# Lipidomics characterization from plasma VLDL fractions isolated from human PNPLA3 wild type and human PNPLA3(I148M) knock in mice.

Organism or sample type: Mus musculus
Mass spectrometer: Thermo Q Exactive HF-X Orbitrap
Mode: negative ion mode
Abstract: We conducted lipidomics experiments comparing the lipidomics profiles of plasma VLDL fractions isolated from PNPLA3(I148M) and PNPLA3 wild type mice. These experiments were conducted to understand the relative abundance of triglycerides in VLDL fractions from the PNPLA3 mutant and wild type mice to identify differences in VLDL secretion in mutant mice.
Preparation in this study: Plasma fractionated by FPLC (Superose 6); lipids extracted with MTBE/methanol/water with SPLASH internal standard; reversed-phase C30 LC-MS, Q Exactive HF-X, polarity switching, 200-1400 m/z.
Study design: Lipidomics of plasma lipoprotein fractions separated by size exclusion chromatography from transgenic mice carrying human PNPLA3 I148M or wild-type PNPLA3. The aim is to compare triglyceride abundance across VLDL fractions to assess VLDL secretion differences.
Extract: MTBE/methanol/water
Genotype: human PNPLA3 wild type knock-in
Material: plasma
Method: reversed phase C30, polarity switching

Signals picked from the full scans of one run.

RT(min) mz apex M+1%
23.68 514.455 1.0e5 -
23.68 737.584 8.8e4 -
23.68 653.609 8.0e4 -
23.68 508.894 7.5e4 -
23.70 713.621 1.0e5 -
23.70 213.099 1.0e5 -
23.70 427.156 8.4e4 -
23.70 646.856 7.0e4 -
23.70 365.134 6.2e4 -
23.71 756.945 1.2e5 -
23.71 229.108 9.7e4 -
23.71 544.967 9.5e4 -
23.71 247.796 9.1e4 -
23.71 618.868 7.3e4 -
23.71 506.873 6.8e4 -
23.71 333.939 6.7e4 -
23.71 297.153 6.6e4 -
23.73 371.169 9.4e4 -
23.73 514.922 8.3e4 -
23.73 456.898 7.9e4 -
23.74 498.785 1.5e5 -
23.74 348.870 1.2e5 -
23.74 253.089 9.6e4 -
23.76 507.876 8.4e4 -
23.76 231.048 7.8e4 -
23.77 236.106 1.1e5 -
23.77 304.127 9.6e4 -
23.77 710.651 8.4e4 -
23.77 212.988 6.7e4 -
23.79 572.888 1.2e5 -
23.79 724.690 9.0e4 -
23.79 221.154 8.7e4 -
23.79 301.526 8.7e4 -
23.79 208.049 6.6e4 -
23.79 401.142 5.6e4 -
23.80 840.946 1.1e5 -
23.80 511.474 9.7e4 -
23.80 313.046 9.5e4 -
23.82 248.937 1.5e5 -
23.82 262.990 9.5e4 -
23.82 355.137 7.2e4 -
23.83 224.825 1.8e5 -
23.83 852.964 9.3e4 -
23.83 323.036 8.0e4 -
23.84 579.573 9.9e4 -
23.84 466.945 9.1e4 -
23.84 208.072 8.2e4 -
23.86 253.089 1.2e5 -
23.86 327.093 9.3e4 -
23.86 239.129 8.6e4 -
23.86 246.121 8.2e4 -
23.86 357.229 7.6e4 -
23.86 394.976 6.2e4 -
23.87 736.586 1.1e5 -
23.87 702.589 7.9e4 -
23.87 315.142 7.8e4 -
23.89 569.514 1.9e5 -
23.89 311.169 1.5e5 -
23.89 400.109 1.2e5 -
23.89 250.964 9.5e4 -
23.89 606.849 9.0e4 -
23.89 542.486 8.6e4 -
23.89 457.167 6.9e4 -
23.89 334.998 5.7e4 -
23.90 262.124 1.1e5 -
23.92 249.150 8.9e4 -
23.93 793.630 1.3e5 -
23.93 243.103 1.0e5 -
23.93 510.882 1.0e5 -
23.93 248.826 9.8e4 -
23.93 588.835 7.8e4 -
23.93 341.158 6.7e4 -
23.95 329.120 9.1e4 -
23.95 586.903 8.8e4 -
23.98 264.934 8.5e4 -
23.98 521.915 8.5e4 -
23.98 314.109 8.3e4 -
23.98 863.845 7.3e4 -
24.00 315.142 8.1e4 -
24.00 300.976 6.5e4 -
24.02 269.140 9.7e4 -
24.02 544.967 9.4e4 -
24.02 466.945 8.8e4 -
24.02 458.895 8.7e4 -
24.02 237.088 6.4e4 -
24.03 249.214 9.0e4 -
24.03 227.115 7.8e4 -
24.05 282.087 8.4e4 -
24.05 724.874 7.0e4 -
24.06 719.587 1.2e5 -
24.06 696.659 1.2e5 -
24.06 504.877 7.7e4 -
24.08 702.588 8.8e4 -
24.08 383.353 8.7e4 -
24.08 239.129 6.3e4 -
24.09 594.964 1.4e5 -
24.09 710.651 9.2e4 -
24.09 249.116 8.4e4 -
24.11 286.116 8.9e4 -
24.11 329.099 5.1e4 -
